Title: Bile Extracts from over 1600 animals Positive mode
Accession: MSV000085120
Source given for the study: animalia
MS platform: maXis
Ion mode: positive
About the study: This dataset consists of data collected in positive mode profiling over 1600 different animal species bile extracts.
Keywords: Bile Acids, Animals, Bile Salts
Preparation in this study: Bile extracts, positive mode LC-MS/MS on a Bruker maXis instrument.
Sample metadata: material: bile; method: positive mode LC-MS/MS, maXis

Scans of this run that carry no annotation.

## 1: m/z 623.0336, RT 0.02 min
mass|I(rel)
248.9818|39
289.9448|83
290.9288|45
291.9383|40
329.9578|56
331.9519|116
351.9605|90
352.9496|46
373.9670|59
393.9702|228
395.9688|57
413.9766|142
415.9723|136
455.9903|197
457.9800|69
475.9938|221
477.9910|376
478.9854|41
540.0064|943
541.0109|119
558.0194|321
559.0208|50
623.0327|999

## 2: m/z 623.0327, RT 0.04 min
mass|I(rel)
204.9747|44
247.9314|43
287.9506|40
289.9425|90
290.9250|52
291.9433|41
331.9507|108
349.9608|40
351.9618|95
353.9567|53
393.9701|228
413.9763|142
415.9724|137
416.9741|43
455.9885|254
457.9844|61
475.9942|232
477.9890|407
478.9857|44
540.0045|934
541.0012|101
558.0142|348
559.0198|48
623.0331|999

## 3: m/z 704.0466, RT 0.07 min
mass|I(rel)
484.9695|52
544.4027|47
602.0105|81
605.1311|49
643.9228|136
644.0072|999
645.0115|100

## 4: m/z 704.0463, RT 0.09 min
mass|I(rel)
601.9525|79
602.0250|197
622.0361|55
640.9667|68
644.0090|999
645.0124|249
657.9883|60

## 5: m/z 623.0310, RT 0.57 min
mass|I(rel)
204.9728|43
289.9401|55
290.9296|61
291.9389|73
329.9600|57
331.9519|110
332.9430|43
333.9514|56
351.9570|104
352.9500|44
353.9580|49
371.9681|55
373.9584|64
391.9761|51
393.9699|215
395.9722|79
413.9781|137
415.9690|147
416.9599|50
455.9888|229
457.9683|51
475.9897|252
476.9994|42
477.9871|409
478.9874|49
540.0052|999
541.0081|124
558.0173|329
559.0171|45
623.0328|941

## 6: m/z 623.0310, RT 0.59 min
mass|I(rel)
204.9754|49
269.9252|46
287.9525|58
289.9405|94
290.9225|58
331.9559|120
351.9536|60
353.9585|43
373.9671|47
393.9706|292
395.9690|47
413.9774|129
415.9722|170
455.9901|199
457.9913|50
475.9915|213
477.9859|342
478.9897|45
540.0056|999
541.0081|109
558.0144|293
559.0198|40
623.0300|871

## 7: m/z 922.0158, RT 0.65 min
mass|I(rel)
155.0497|55
159.0513|56
349.1173|51
647.9082|46
922.0135|999

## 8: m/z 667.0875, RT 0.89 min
mass|I(rel)
155.0477|56
203.0604|53
213.0203|63
356.0490|65
361.9917|63
412.0958|53
434.1111|54
455.9823|63
477.9545|64
540.0345|79
558.0315|69
621.9482|129
622.0282|999
623.0351|219

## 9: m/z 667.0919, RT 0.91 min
mass|I(rel)
324.0393|46
476.0427|46
512.0638|53
540.0114|124
558.0090|56
622.0358|999
623.0342|103

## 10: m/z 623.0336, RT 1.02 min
mass|I(rel)
269.9347|43
287.9489|56
289.9440|98
290.9235|53
331.9533|118
333.9510|42
351.9618|87
352.9475|45
353.9547|48
373.9623|41
393.9712|254
395.9628|63
411.9813|40
413.9800|142
415.9716|176
455.9880|206
457.9799|63
475.9962|250
477.9897|406
478.9733|46
540.0059|999
541.0115|128
558.0177|348
559.0120|50
623.0323|921

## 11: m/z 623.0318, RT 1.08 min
mass|I(rel)
287.9469|46
289.9442|75
290.9284|47
291.9401|46
309.9514|42
331.9536|118
333.9515|45
351.9611|79
373.9661|44
393.9693|203
413.9776|136
415.9651|117
455.9873|204
457.9871|55
475.9952|255
477.9895|410
478.9759|54
540.0068|999
541.0113|109
558.0176|289
559.0188|50
602.0239|43
623.0317|926

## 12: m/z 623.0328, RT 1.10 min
mass|I(rel)
125.9908|50
269.9367|47
274.9313|46
287.9474|65
289.9437|104
291.9355|55
329.9557|65
331.9507|111
333.9457|42
351.9599|98
352.9467|44
353.9522|68
373.9599|47
393.9696|271
395.9659|53
411.9826|43
413.9768|175
415.9697|166
455.9877|230
457.9847|78
475.9934|260
477.9877|400
478.9879|44
540.0060|996
541.0153|141
558.0162|377
559.0133|43
623.0322|999

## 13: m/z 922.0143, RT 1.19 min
mass|I(rel)
147.9693|46
305.2464|33
308.0468|44
321.1213|33
328.9979|32
789.9986|33
922.0129|999

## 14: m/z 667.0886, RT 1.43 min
mass|I(rel)
148.0033|48
190.0609|56
338.0370|52
338.0706|66
354.0900|67
477.9906|65
539.9944|82
621.8740|72
621.9314|129
622.0148|999
623.0372|165

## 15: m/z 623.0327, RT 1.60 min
mass|I(rel)
125.9902|39
204.9716|40
269.9386|45
287.9485|59
289.9416|73
290.9322|41
291.9311|46
331.9539|136
333.9517|56
351.9580|72
353.9545|61
373.9570|37
393.9689|183
395.9632|48
413.9759|143
415.9728|127
455.9871|178
457.9849|72
475.9943|270
477.9891|358
539.9180|74
540.0040|906
541.0064|115
558.0175|318
623.0325|999

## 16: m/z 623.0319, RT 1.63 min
mass|I(rel)
248.9767|42
287.9479|49
289.9416|66
290.9265|40
291.9386|46
292.9276|41
311.9479|45
329.9582|51
331.9529|153
333.9459|41
351.9589|75
352.9415|40
393.9694|180
413.9728|136
415.9739|150
455.9854|230
457.9885|69
475.9920|233
477.9872|371
478.9817|47
540.0076|957
541.0067|143
558.0175|305
559.0228|44
623.0330|999

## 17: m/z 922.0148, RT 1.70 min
mass|I(rel)
301.1073|34
348.0446|35
644.0181|36
789.9668|57
922.0147|999

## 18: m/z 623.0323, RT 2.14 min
mass|I(rel)
245.9350|39
287.9512|51
289.9457|49
290.9304|42
291.9386|46
311.9450|47
331.9577|108
351.9580|87
353.9608|39
373.9673|57
391.9795|39
393.9703|192
413.9781|135
415.9695|134
455.9865|212
457.9817|68
475.9937|212
477.9915|394
478.9750|65
540.0062|930
541.0087|117
558.0171|270
559.0206|38
623.0325|999

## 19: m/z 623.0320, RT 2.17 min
mass|I(rel)
287.9484|60
289.9421|77
291.9456|57
329.9564|44
331.9559|133
332.9379|42
333.9456|42
351.9598|117
352.9489|41
373.9627|78
393.9704|204
413.9758|146
415.9724|162
416.9514|43
455.9872|198
457.9817|67
475.9956|207
477.9901|390
478.9897|52
540.0067|999
541.0096|143
558.0178|381
623.0328|995

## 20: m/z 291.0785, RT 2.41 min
mass|I(rel)
126.0195|64
130.0529|154
147.1100|42
158.0549|50
162.0378|999
163.0354|93
164.0282|116
220.1033|43

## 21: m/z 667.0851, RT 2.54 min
mass|I(rel)
126.0124|75
207.1167|54
270.1315|58
309.9708|72
351.9627|57
352.1668|65
360.1454|57
361.0124|54
379.1523|75
389.0896|65
412.0635|70
424.0806|62
450.0823|85
540.0256|111
558.0125|68
621.7703|67
621.9749|208
622.0276|999
623.0199|148

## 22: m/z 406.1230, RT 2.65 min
mass|I(rel)
126.0127|49
133.0552|57
145.0963|42
148.0044|108
160.0484|42
161.0587|128
163.0749|112
165.0575|64
177.0920|93
179.0723|127
191.0406|44
191.1042|50
193.0870|122
194.0934|80
203.0698|212
219.1056|82
221.0770|163
246.0429|64
247.0804|46
247.1040|63
286.0247|89
286.0748|999
287.0764|214
288.0447|77
300.0856|90
328.0817|362
329.0840|70
330.0569|49
330.0940|53

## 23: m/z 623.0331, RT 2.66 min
mass|I(rel)
125.9909|46
269.9382|41
289.9401|64
290.9221|40
329.9643|50
331.9486|124
351.9578|66
352.9438|48
353.9595|61
393.9689|241
395.9681|47
413.9784|169
415.9723|169
455.9876|183
457.9801|63
475.9925|218
477.9909|404
478.9697|43
540.0042|976
541.0117|110
558.0154|344
623.0310|999

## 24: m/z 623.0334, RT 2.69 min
mass|I(rel)
125.9889|47
269.9372|47
287.9428|43
289.9389|90
290.9319|67
291.9375|40
292.9193|46
329.9544|53
331.9538|120
351.9606|112
353.9511|67
373.9611|46
391.9733|40
393.9689|213
395.9680|68
413.9768|190
415.9685|159
416.9606|48
455.9873|254
457.9877|46
475.9974|263
477.9904|397
478.9818|55
540.0072|999
541.0079|110
558.0189|362
623.0345|960

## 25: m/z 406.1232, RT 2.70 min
mass|I(rel)
125.9930|51
126.0223|63
133.0622|101
135.0400|74
135.0847|99
147.9969|93
161.0518|80
162.0614|72
163.0686|122
177.0555|143
177.0919|134
179.0670|119
190.0177|62
193.0872|172
194.0926|78
203.0600|55
203.1086|82
205.0477|109
208.0288|68
219.0421|57
219.1044|143
237.1113|62
246.0435|115
247.0999|80
261.1519|54
286.0727|999
287.0692|174
288.0545|87
288.0759|151
289.0445|64
300.0946|70
301.0845|63
310.1001|58
326.1036|85
328.0852|195
354.1028|97

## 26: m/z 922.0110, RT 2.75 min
mass|I(rel)
298.0820|40
301.0808|74
338.0643|51
375.1715|61
376.1375|47
410.0744|61
431.0960|36
462.1197|36
565.8889|36
677.9859|36
789.9781|44
922.0110|999

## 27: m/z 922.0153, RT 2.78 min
mass|I(rel)
107.0469|43
301.0732|71
392.0851|42
399.1235|44
424.2231|49
441.1898|45
462.1166|59
487.1687|53
546.1483|51
582.0178|42
642.2274|43
789.9862|44
922.0093|999

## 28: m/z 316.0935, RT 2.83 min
mass|I(rel)
211.0496|132
215.0422|46
228.0761|999
229.0589|123
229.0769|133
257.0570|60

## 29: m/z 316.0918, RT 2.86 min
mass|I(rel)
105.0731|131
109.0915|46
123.1099|45
126.0185|123
133.0976|132
142.0564|45
147.0814|44
147.1163|111
149.0938|46
149.1346|58
156.1027|47
157.0742|54
159.9420|52
175.0987|65
175.1189|50
187.0467|52
190.0754|43
211.0465|166
212.0598|86
213.0315|54
215.0470|153
228.0717|999
229.0826|251
230.0734|44
239.0481|56
257.0580|67

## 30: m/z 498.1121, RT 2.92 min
mass|I(rel)
109.0590|50
115.0779|44
126.0242|138
158.0970|44
171.0303|45
196.0809|50
197.0801|999
198.0867|108
205.0876|43
208.0626|46
233.1152|46
233.1568|43
234.0679|64
238.0887|42
277.0371|310
477.1089|40
496.1824|60

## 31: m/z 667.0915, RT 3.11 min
mass|I(rel)
147.9999|176
151.0912|41
161.0513|41
179.1134|66
189.1306|45
221.0784|88
254.0702|54
269.9397|44
275.0263|40
287.1159|44
322.1376|45
326.0997|100
330.1534|40
344.1158|182
345.1116|49
366.0859|68
369.0988|46
379.2100|41
413.9811|62
477.9931|52
540.0036|106
558.0074|55
621.8401|91
621.9243|77
622.0330|999
623.0434|188
623.3127|46
624.2604|44

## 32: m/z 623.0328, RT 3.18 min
mass|I(rel)
204.9719|45
269.9406|55
287.9467|62
289.9411|79
290.9258|46
291.9358|42
309.9533|44
329.9569|42
331.9509|123
351.9625|121
373.9633|53
393.9701|281
395.9643|57
413.9756|169
415.9694|122
455.9872|211
457.9843|68
475.9937|219
477.9920|376
478.9810|64
494.0058|45
540.0064|999
541.0103|114
558.0153|330
559.0212|46
623.0327|827

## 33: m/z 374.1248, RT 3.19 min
mass|I(rel)
134.1101|49
165.0318|42
179.1032|45
181.0643|43
185.1322|47
187.0746|47
192.0272|47
194.0743|391
197.1661|44
203.1113|46
205.1229|58
208.0990|89
209.0871|57
213.0563|129
221.0905|45
222.1149|141
223.1307|148
229.0895|44
236.1284|100
239.0786|47
243.0845|66
244.0897|89
247.0922|101
249.1170|102
257.0943|72
264.1555|237
265.1598|60
268.0950|408
269.0987|63
280.1438|74
310.1437|999
311.1462|303
317.1111|90
344.0962|186
359.1159|61
360.1168|67

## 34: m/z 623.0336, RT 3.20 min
mass|I(rel)
274.9288|40
287.9465|52
289.9430|73
311.9483|47
329.9543|52
331.9523|118
333.9477|50
351.9577|86
373.9690|41
393.9705|220
395.9644|49
413.9722|128
415.9738|155
455.9830|201
457.9898|69
475.9925|248
477.9893|389
478.9832|56
540.0065|999
541.0084|120
558.0194|409
559.0205|43
623.0316|746

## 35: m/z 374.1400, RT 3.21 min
mass|I(rel)
122.0565|46
194.0797|318
195.0847|52
206.1171|45
208.0993|62
213.0576|55
222.1071|167
223.1257|66
236.1292|103
264.1565|206
268.0964|268
296.1179|41
310.1441|999
311.1474|120
312.1353|63
344.0859|80
359.1228|63
374.1429|476

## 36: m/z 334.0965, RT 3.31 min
mass|I(rel)
105.0656|66
107.0845|88
108.9923|46
123.0777|49
131.0829|44
135.0805|49
135.1169|67
145.0985|71
146.1023|62
147.0804|43
149.0974|71
151.0767|435
152.0794|75
163.0765|75
163.1095|103
167.0710|223
168.0768|50
173.0955|87
191.0736|89
191.1058|215
192.1044|157
202.0874|40
205.0923|50
209.0641|44
256.0607|80
274.0137|78
274.0723|999
275.0757|144
276.0674|85
316.1169|45

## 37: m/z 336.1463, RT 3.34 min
mass|I(rel)
107.0871|108
109.1009|132
119.0852|264
120.0899|97
121.0998|128
126.0218|484
128.0182|96
133.0670|100
133.0999|101
137.0603|106
142.0726|111
145.0824|77
145.1035|132
147.1155|999
149.0920|97
151.0753|227
151.1136|434
152.1203|80
157.1033|75
162.1035|84
163.0592|73
165.1267|531
166.1275|71
175.1122|693
176.1114|101
188.0819|201
191.1034|128
193.1185|468
194.1193|132
222.9880|97
260.9645|149
274.0735|334
275.0821|147
278.9725|148
296.1608|113
322.1550|80

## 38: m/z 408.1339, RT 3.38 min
mass|I(rel)
193.1259|42
205.1216|298
206.1250|54
223.1332|999
224.1332|128
230.1259|44
249.1093|319
250.1159|83
274.1370|44
314.1078|49
332.1078|59

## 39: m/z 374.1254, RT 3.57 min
mass|I(rel)
119.0832|41
147.0338|43
149.0631|107
153.0563|111
159.1174|47
165.0549|50
179.1403|130
205.1219|210
221.1219|61
222.9855|44
223.0680|42
223.1316|999
224.1355|86
247.9255|74
249.1079|324
270.9649|69
283.1043|43
292.9479|48
296.9430|47
312.9371|48
320.0219|40
332.0185|43
332.1223|112
333.1112|47
333.9450|43
335.9461|44
353.9529|58

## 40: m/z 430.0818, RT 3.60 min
mass|I(rel)
119.0879|73
199.9888|138
218.0008|69
236.0847|67
243.9822|100
267.0871|67
302.9604|58
315.1187|74
317.0559|65
338.0922|59
344.0423|89
350.0768|54
354.0514|73
368.0844|490
370.0379|102
370.1253|71
372.0735|58
378.0750|54
386.0914|999
387.0586|80
387.0951|125
388.0915|124
390.1352|101
398.1071|63
399.0972|62
404.0905|84
405.1058|78
409.0965|58
409.1916|58
410.1167|86
412.0564|114
414.1070|170
415.0955|61
417.1063|76
428.1450|96
430.0873|363
